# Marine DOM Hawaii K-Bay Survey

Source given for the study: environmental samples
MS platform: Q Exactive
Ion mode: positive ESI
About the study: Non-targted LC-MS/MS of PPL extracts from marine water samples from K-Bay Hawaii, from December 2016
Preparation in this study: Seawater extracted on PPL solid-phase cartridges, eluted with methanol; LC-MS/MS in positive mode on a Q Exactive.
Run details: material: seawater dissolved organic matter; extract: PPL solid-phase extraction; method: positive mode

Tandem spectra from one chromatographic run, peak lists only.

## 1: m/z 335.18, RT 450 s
101.060 (28), 107.086 (21), 133.101 (22), 161.096 (21), 185.133 (21), 243.138 (22), 271.169 (24), 317.174 (34), 319.156 (29), 335.184 (100)

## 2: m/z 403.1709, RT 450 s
107.086 (15), 109.065 (13), 109.101 (11), 119.085 (11), 131.086 (11), 133.101 (11), 145.101 (12), 157.101 (12), 173.096 (13), 403.173 (100)

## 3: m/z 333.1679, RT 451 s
95.086 (21), 107.085 (18), 119.086 (18), 145.101 (18), 159.117 (19), 269.153 (19), 287.163 (22), 315.158 (25), 315.196 (19), 333.168 (100)

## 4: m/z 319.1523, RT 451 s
107.086 (19), 119.086 (20), 145.101 (19), 159.117 (18), 171.117 (23), 273.149 (18), 295.964 (31), 301.143 (26), 301.179 (22), 319.153 (100)

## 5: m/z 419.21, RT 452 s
93.070 (33), 95.086 (27), 105.070 (29), 107.086 (31), 145.102 (27), 173.096 (27), 401.200 (29), 402.197 (25), 403.175 (25), 419.212 (100)

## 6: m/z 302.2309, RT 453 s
98.096 (3), 101.060 (5), 146.118 (6), 198.149 (19), 199.152 (3), 257.155 (2), 261.109 (100), 262.113 (21), 302.230 (15)

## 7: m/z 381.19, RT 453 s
97.065 (37), 107.085 (21), 115.075 (100), 119.086 (21), 123.081 (25), 157.101 (24), 175.112 (20), 347.185 (44), 365.199 (30), 381.192 (20)

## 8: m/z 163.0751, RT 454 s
95.049 (3), 105.033 (100), 106.037 (10), 163.075 (25)

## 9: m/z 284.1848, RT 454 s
105.033 (26), 106.037 (4), 117.091 (12), 119.085 (4), 121.101 (4), 163.075 (100), 164.079 (14), 197.012 (7), 239.126 (7), 266.189 (4)

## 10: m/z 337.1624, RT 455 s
145.101 (27), 157.102 (28), 171.117 (32), 217.123 (28), 273.149 (31), 275.165 (35), 303.159 (27), 319.154 (37), 321.170 (43), 337.162 (100)

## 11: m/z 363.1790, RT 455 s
107.086 (19), 133.101 (18), 197.012 (45), 295.085 (20), 299.162 (27), 323.079 (45), 329.175 (27), 345.169 (34), 347.186 (29), 363.178 (100)

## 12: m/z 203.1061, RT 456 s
91.054 (3), 139.982 (2), 157.023 (4), 157.102 (2), 161.096 (8), 163.075 (3), 185.018 (3), 185.096 (50), 186.100 (9), 203.107 (100)

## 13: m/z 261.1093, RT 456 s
90.977 (1), 139.074 (1), 187.097 (1), 201.092 (1), 244.205 (2), 261.110 (100)

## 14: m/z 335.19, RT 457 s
81.070 (50), 133.101 (57), 159.117 (59), 171.117 (66), 173.133 (56), 273.148 (48), 289.180 (49), 295.070 (100), 317.174 (94), 319.156 (56)

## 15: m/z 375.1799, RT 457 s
95.086 (10), 107.086 (11), 109.065 (10), 109.101 (10), 119.086 (12), 143.085 (9), 159.117 (9), 172.956 (10), 357.169 (12), 375.178 (100)

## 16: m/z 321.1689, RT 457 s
119.086 (14), 145.101 (15), 201.128 (15), 257.153 (16), 259.169 (15), 275.164 (16), 281.116 (24), 303.158 (27), 305.174 (15), 321.168 (100)

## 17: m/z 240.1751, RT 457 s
99.044 (2), 109.065 (2), 121.101 (2), 123.081 (3), 163.076 (31), 163.112 (2), 164.079 (7), 183.102 (3), 223.096 (3), 240.175 (100)

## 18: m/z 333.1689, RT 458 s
95.086 (16), 107.085 (18), 121.101 (14), 157.101 (15), 161.096 (14), 255.138 (15), 269.153 (15), 287.164 (21), 315.159 (21), 333.168 (100)

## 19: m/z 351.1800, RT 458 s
107.086 (51), 173.132 (36), 287.165 (38), 289.179 (46), 317.138 (37), 317.175 (55), 333.170 (36), 335.148 (39), 335.185 (39), 351.178 (100)

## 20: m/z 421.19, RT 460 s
81.070 (80), 93.070 (77), 95.085 (81), 109.065 (91), 119.086 (89), 145.101 (85), 261.110 (100), 359.186 (77), 387.180 (94), 405.191 (90)

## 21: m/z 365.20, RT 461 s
145.102 (31), 259.169 (38), 277.179 (38), 301.177 (42), 303.159 (32), 329.175 (34), 331.154 (45), 347.185 (46), 349.164 (55), 365.195 (100)

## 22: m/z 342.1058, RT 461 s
268.978 (13), 282.046 (4), 284.026 (16), 285.008 (36), 286.009 (12), 303.018 (5), 308.061 (9), 324.093 (100), 325.094 (43), 342.103 (7)

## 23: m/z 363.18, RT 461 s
157.101 (20), 171.117 (24), 257.154 (20), 285.147 (24), 299.163 (23), 317.175 (20), 329.175 (26), 345.170 (40), 347.186 (29), 363.178 (100)

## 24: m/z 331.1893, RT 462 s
93.070 (9), 95.085 (10), 107.086 (11), 119.086 (12), 123.080 (11), 145.101 (9), 285.148 (10), 285.185 (12), 313.179 (12), 331.188 (100)

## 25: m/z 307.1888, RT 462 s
101.060 (23), 119.085 (20), 145.101 (19), 159.117 (21), 187.111 (20), 247.132 (21), 289.179 (20), 290.187 (26), 291.157 (24), 307.188 (100)

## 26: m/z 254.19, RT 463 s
95.086 (1), 214.120 (29), 224.143 (1), 225.151 (1), 254.190 (100)

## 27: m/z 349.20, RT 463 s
105.070 (23), 107.085 (23), 145.101 (24), 187.112 (23), 285.184 (24), 287.164 (26), 313.179 (23), 331.191 (41), 333.170 (31), 349.200 (100)

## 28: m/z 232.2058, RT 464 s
100.076 (2), 119.049 (32), 145.101 (3), 173.096 (4), 173.133 (2), 187.112 (2), 192.138 (58), 215.107 (5), 215.143 (2), 232.206 (100)

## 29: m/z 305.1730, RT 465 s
93.070 (17), 107.086 (17), 157.102 (28), 159.117 (16), 171.117 (19), 241.158 (16), 245.154 (18), 259.170 (18), 287.164 (25), 305.173 (100)

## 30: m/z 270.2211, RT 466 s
109.101 (1), 270.221 (100)

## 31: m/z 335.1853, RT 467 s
95.086 (22), 107.086 (18), 119.086 (23), 145.101 (18), 159.117 (18), 271.169 (19), 289.179 (19), 317.174 (27), 317.211 (17), 335.183 (100)

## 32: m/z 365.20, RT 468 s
107.086 (64), 135.080 (65), 171.117 (60), 278.949 (73), 296.960 (87), 303.159 (78), 329.174 (73), 331.153 (60), 343.112 (61), 349.164 (100)

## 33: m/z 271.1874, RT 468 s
95.085 (1), 271.188 (100)

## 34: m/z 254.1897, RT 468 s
214.120 (100), 254.190 (96)

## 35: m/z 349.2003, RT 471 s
157.102 (23), 159.117 (23), 171.116 (28), 173.096 (21), 287.164 (26), 315.159 (31), 331.152 (23), 331.191 (34), 333.169 (41), 349.200 (100)

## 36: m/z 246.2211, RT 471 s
124.087 (29), 133.101 (1), 145.102 (1), 159.117 (1), 187.112 (2), 201.128 (2), 215.127 (2), 229.076 (4), 229.123 (3), 246.222 (100)

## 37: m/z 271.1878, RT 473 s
271.188 (100), 271.223 (12)

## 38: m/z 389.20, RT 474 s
81.070 (66), 93.070 (70), 95.049 (62), 95.085 (69), 107.085 (73), 121.101 (80), 123.080 (67), 175.111 (57), 311.163 (63), 371.184 (100)

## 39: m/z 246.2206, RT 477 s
124.087 (29), 133.101 (2), 145.101 (1), 151.112 (1), 168.081 (2), 187.112 (1), 215.128 (4), 229.076 (18), 229.124 (1), 246.222 (100)

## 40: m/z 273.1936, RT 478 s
109.101 (1), 121.101 (1), 256.205 (1), 259.135 (1), 273.194 (100)

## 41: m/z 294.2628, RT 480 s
97.101 (4), 101.096 (5), 115.112 (100), 116.115 (9), 117.091 (33), 121.101 (4), 173.154 (100), 174.157 (13), 249.206 (84), 250.209 (16)

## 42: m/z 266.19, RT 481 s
97.101 (6), 101.096 (6), 115.112 (100), 116.115 (9), 117.091 (35), 173.154 (86), 174.157 (12), 249.206 (43), 250.209 (9), 266.190 (99)

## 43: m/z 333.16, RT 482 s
131.038 (12), 149.049 (32), 189.080 (52), 207.090 (43), 247.122 (56), 265.132 (12), 287.152 (28), 305.163 (100), 306.167 (21), 333.160 (71)

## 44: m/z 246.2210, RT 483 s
81.070 (1), 95.085 (2), 119.086 (1), 124.087 (27), 172.955 (2), 179.144 (1), 187.112 (2), 201.127 (1), 229.124 (2), 246.222 (100)

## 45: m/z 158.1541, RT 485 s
102.091 (41), 103.095 (3), 116.107 (1), 158.154 (100)

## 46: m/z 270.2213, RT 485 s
177.091 (1), 270.221 (100)

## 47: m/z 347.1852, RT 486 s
93.070 (7), 95.086 (6), 107.086 (6), 109.101 (6), 133.102 (6), 283.169 (9), 301.180 (8), 329.174 (14), 331.191 (6), 347.183 (100)

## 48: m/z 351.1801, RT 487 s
109.065 (29), 133.101 (35), 145.101 (30), 157.101 (29), 159.117 (31), 231.138 (32), 289.180 (30), 317.174 (54), 335.186 (36), 351.178 (100)

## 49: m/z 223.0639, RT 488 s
93.070 (21), 107.085 (19), 163.112 (18), 165.054 (21), 177.073 (14), 205.122 (13), 206.154 (17), 207.032 (13), 209.011 (15), 223.064 (100)

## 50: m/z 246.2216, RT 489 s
124.087 (25), 148.087 (1), 172.956 (12), 186.128 (1), 187.112 (1), 201.128 (1), 203.003 (1), 206.191 (5), 229.123 (2), 246.222 (100)

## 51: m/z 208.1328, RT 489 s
84.960 (100), 102.970 (18), 105.034 (12), 120.981 (7), 123.044 (9), 125.986 (17), 143.997 (34), 149.060 (7), 150.066 (5), 208.133 (88)

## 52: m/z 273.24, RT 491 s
81.070 (1), 95.085 (1), 109.101 (1), 133.101 (1), 145.101 (1), 187.028 (1), 213.128 (1), 229.068 (1), 255.140 (1), 273.240 (100)

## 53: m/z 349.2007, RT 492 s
81.070 (29), 95.085 (30), 107.086 (27), 109.065 (26), 133.101 (29), 157.123 (23), 287.164 (26), 331.190 (34), 333.169 (32), 349.200 (100)

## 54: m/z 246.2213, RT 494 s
81.070 (1), 124.087 (22), 145.101 (1), 148.087 (1), 159.117 (1), 187.111 (1), 201.127 (1), 206.190 (31), 229.123 (2), 246.222 (100)

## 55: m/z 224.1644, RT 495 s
93.070 (17), 95.086 (16), 109.101 (25), 164.107 (22), 180.175 (49), 193.123 (17), 206.154 (69), 207.138 (16), 207.157 (15), 224.164 (100)

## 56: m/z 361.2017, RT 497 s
109.065 (15), 119.086 (16), 121.101 (13), 133.101 (12), 230.248 (14), 280.188 (19), 299.163 (12), 343.191 (13), 345.169 (15), 361.199 (100)

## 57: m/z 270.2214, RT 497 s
155.070 (2), 177.091 (1), 195.120 (1), 211.095 (1), 248.124 (1), 270.221 (100)

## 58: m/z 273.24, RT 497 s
81.070 (1), 95.086 (1), 109.101 (1), 121.101 (1), 133.101 (1), 147.068 (1), 189.164 (2), 229.069 (2), 255.139 (2), 273.240 (100)

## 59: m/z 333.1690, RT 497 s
105.070 (18), 107.085 (18), 121.101 (21), 133.101 (22), 145.101 (23), 159.117 (19), 315.158 (23), 315.196 (20), 317.174 (20), 333.167 (100)

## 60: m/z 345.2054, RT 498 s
93.070 (4), 107.086 (3), 109.065 (3), 119.086 (3), 123.080 (3), 226.217 (100), 227.220 (17), 233.154 (3), 237.149 (4), 345.204 (96)

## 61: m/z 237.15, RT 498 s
107.086 (34), 109.065 (25), 109.101 (26), 121.101 (25), 161.096 (24), 177.127 (36), 179.107 (44), 195.138 (45), 219.138 (26), 237.148 (100)

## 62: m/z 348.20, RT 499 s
81.070 (58), 99.080 (64), 107.085 (49), 115.076 (64), 119.085 (53), 123.080 (54), 157.123 (100), 285.184 (54), 313.179 (52), 331.190 (93)

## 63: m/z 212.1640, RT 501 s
88.076 (25), 88.953 (25), 93.070 (26), 94.065 (100), 107.085 (24), 135.117 (24), 149.133 (30), 172.170 (69), 195.138 (32), 212.163 (28)

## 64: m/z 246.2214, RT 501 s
124.087 (24), 145.101 (1), 148.087 (1), 159.117 (1), 173.096 (1), 187.112 (1), 189.091 (1), 201.127 (1), 229.123 (2), 246.222 (100)

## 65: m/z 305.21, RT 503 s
95.086 (25), 119.085 (31), 171.117 (24), 217.159 (45), 227.180 (23), 245.189 (29), 269.189 (41), 287.200 (100), 288.204 (25), 305.209 (55)

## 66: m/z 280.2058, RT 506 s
161.094 (1), 202.050 (1), 219.057 (2), 220.060 (4), 280.205 (100)

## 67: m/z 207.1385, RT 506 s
84.960 (100), 102.970 (17), 120.981 (7), 121.065 (5), 125.986 (16), 143.997 (39), 149.060 (5), 149.096 (4), 162.007 (4), 207.138 (12)

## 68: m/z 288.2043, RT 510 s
90.976 (11), 201.127 (3), 220.935 (4), 247.178 (100), 248.181 (23), 265.188 (3), 270.221 (5), 271.169 (3), 288.202 (2)

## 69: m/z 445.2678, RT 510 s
84.081 (5), 95.086 (5), 206.046 (70), 207.048 (6), 220.190 (7), 240.232 (100), 241.235 (23), 307.271 (17), 308.275 (4), 423.060 (9)

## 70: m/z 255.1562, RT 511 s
195.138 (1), 255.157 (100)

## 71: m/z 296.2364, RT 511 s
232.928 (1), 255.157 (20), 256.160 (4), 296.237 (100)

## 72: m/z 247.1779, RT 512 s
107.086 (2), 124.087 (60), 125.091 (6), 145.101 (2), 148.086 (3), 159.117 (2), 187.112 (3), 201.128 (2), 229.123 (4), 247.178 (100)

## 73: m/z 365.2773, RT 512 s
101.060 (4), 117.091 (8), 126.053 (54), 240.232 (29), 241.236 (6), 262.214 (45), 263.217 (10), 307.271 (59), 308.275 (15), 365.278 (100)

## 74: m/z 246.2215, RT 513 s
124.087 (24), 133.065 (1), 148.087 (1), 159.116 (1), 169.102 (1), 187.111 (2), 211.112 (1), 215.107 (1), 229.123 (2), 246.222 (100)

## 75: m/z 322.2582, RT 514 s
129.018 (100), 130.022 (8), 157.013 (7), 164.920 (7), 171.138 (67), 172.142 (10), 185.081 (67), 186.084 (10), 203.091 (9), 305.173 (6)

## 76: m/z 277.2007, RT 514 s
171.138 (100), 172.141 (15)

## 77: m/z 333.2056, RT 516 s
81.070 (22), 107.085 (30), 119.086 (23), 145.101 (21), 157.101 (22), 287.163 (21), 315.158 (25), 315.196 (25), 316.202 (27), 333.204 (100)

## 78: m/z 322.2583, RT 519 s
95.086 (3), 107.085 (4), 121.101 (3), 164.919 (6), 171.138 (100), 172.141 (58), 173.144 (4), 262.214 (12), 305.175 (4)

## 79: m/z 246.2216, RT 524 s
124.087 (22), 159.117 (2), 173.096 (1), 185.132 (2), 187.112 (2), 203.143 (3), 215.107 (1), 229.123 (3), 229.158 (1), 246.222 (100)

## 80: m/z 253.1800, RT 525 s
95.049 (92), 95.086 (28), 119.086 (29), 121.101 (32), 127.075 (100), 161.133 (30), 163.112 (40), 179.143 (62), 203.143 (36), 221.154 (65)

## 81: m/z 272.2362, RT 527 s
86.060 (1), 100.076 (2), 237.185 (1), 254.248 (13), 255.251 (3), 272.237 (100)

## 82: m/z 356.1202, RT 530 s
90.977 (4), 282.046 (4), 284.026 (16), 285.026 (5), 292.030 (3), 297.046 (3), 308.062 (9), 309.061 (3), 324.093 (100), 325.094 (42)

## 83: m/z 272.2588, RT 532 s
86.060 (9), 100.076 (18), 118.086 (2), 254.212 (4), 254.248 (100), 255.251 (26), 272.259 (23)

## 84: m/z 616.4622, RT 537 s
99.081 (4), 101.096 (4), 115.076 (8), 117.091 (100), 118.094 (7), 175.133 (39), 176.137 (3), 233.175 (13), 291.217 (3), 447.347 (7)

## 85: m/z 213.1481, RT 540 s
97.101 (17), 111.080 (48), 125.060 (42), 139.075 (100), 140.079 (11), 172.170 (16), 173.101 (9), 182.107 (8), 195.138 (7), 213.147 (12)

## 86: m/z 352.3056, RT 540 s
101.096 (6), 115.112 (65), 116.115 (6), 117.091 (35), 173.154 (100), 174.157 (12), 175.133 (6), 307.247 (72), 308.251 (17), 352.303 (9)

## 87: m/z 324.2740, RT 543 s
101.096 (7), 115.112 (84), 116.115 (9), 117.091 (38), 118.094 (4), 173.154 (100), 174.157 (13), 175.133 (5), 307.248 (50), 308.251 (12)

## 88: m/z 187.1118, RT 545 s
81.070 (5), 88.022 (10), 91.054 (8), 95.049 (6), 105.034 (100), 106.037 (8), 109.065 (10), 151.112 (7), 169.101 (7), 187.112 (38)

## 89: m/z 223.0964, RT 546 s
93.070 (3), 107.085 (3), 121.065 (3), 121.101 (3), 149.023 (100), 150.027 (12), 165.055 (3), 177.055 (22), 178.058 (3), 205.159 (3)

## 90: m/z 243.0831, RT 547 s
114.055 (12), 156.138 (4), 183.117 (5), 201.127 (4), 211.058 (7), 225.127 (6), 226.081 (100), 226.180 (3), 227.084 (24), 243.084 (64)

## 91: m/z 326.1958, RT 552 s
98.984 (100), 174.992 (17), 251.000 (3)

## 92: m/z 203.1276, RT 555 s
83.086 (22), 97.101 (81), 98.105 (8), 107.086 (28), 125.096 (100), 126.099 (12), 133.101 (10), 135.080 (21), 153.091 (13), 203.127 (23)

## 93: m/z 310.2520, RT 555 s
111.044 (1), 153.055 (1), 181.050 (1), 191.106 (1), 209.117 (15), 237.112 (13), 255.123 (3), 293.175 (1), 310.252 (100)

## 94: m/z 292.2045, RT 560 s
95.086 (2), 98.984 (63), 109.101 (2), 139.016 (2), 174.992 (11), 247.205 (3), 274.253 (10), 275.166 (3), 275.256 (2), 292.206 (100)

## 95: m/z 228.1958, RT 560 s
81.070 (43), 83.086 (38), 95.086 (100), 97.101 (27), 109.101 (63), 119.086 (18), 133.101 (21), 175.148 (61), 176.152 (13), 193.159 (25)

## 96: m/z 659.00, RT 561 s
81.070 (3), 98.984 (100), 119.085 (2), 140.068 (3), 174.992 (24), 176.989 (17), 252.997 (12), 254.995 (3), 255.177 (2), 447.347 (6)

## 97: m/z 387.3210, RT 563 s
97.076 (3), 115.087 (100), 116.071 (9), 116.090 (6), 133.097 (3), 188.128 (10), 268.263 (4), 351.301 (7), 369.312 (11), 370.311 (5)

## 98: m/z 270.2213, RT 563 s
88.076 (1), 95.086 (1), 107.086 (1), 109.101 (1), 171.104 (1), 185.120 (2), 199.135 (1), 253.101 (1), 254.248 (25), 270.221 (100)

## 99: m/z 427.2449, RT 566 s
102.001 (48), 214.126 (100), 215.129 (15)

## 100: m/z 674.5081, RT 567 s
99.080 (4), 101.096 (4), 115.075 (14), 117.091 (100), 118.094 (6), 175.133 (39), 176.137 (4), 233.175 (11), 291.217 (3), 447.348 (9)
